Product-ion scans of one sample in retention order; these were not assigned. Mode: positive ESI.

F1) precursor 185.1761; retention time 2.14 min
strong (>30%): 97.967 99.952 125.060 128.939 141.958 144.993 149.099 154.055 183.008 183.062

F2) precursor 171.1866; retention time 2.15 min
strong (>30%): 109.032 113.943 128.948 132.005 142.062 151.035 151.968 154.987 169.051 169.123

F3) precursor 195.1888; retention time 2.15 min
strong (>30%): 100.954 107.044 133.086 138.065 153.037 154.963 170.981 178.963

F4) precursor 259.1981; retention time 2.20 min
strong (>30%): 156.136 164.962 186.081 193.081 221.044 241.056 246.030 257.094 257.244 257.276

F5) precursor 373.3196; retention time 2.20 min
strong (>30%): 133.049 180.815 203.086 244.874 259.990 266.992 327.183 329.101 330.073 330.840

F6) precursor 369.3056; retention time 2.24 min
strong (>30%): 154.072 168.095 185.077 200.880 223.930 243.019 252.904 260.102 261.877
medium (5-30%): 329.065

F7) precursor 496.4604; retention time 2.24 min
strong (>30%): 153.069 185.078 209.076 235.100 299.110 326.015 347.137 369.122 411.491 423.239

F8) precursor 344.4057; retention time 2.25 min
strong (>30%): 185.081
medium (5-30%): 90.977 110.036 125.059 153.053 154.062 171.059 185.119 186.095 290.833

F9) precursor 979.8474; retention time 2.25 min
strong (>30%): 501.152 502.163
medium (5-30%): 461.835 466.065 486.807 502.214 636.119 694.995 726.144 747.070

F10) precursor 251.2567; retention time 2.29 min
strong (>30%): 146.049 158.981 159.014 187.003 189.079 202.990 203.072 216.064 232.071 247.988

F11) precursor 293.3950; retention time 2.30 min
strong (>30%): 100.074 125.963 127.985 140.109 160.134 161.141 180.054 207.090 217.039 262.105

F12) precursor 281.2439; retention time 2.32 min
strong (>30%): 108.961 185.082 211.060 221.081 223.061 244.054 250.070 259.059 261.027 262.063

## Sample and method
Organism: Homo sapiens
MS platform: maXis
Extract: ethanol-water (1:1)
Material: skin swab
Clinical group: healthy
Method: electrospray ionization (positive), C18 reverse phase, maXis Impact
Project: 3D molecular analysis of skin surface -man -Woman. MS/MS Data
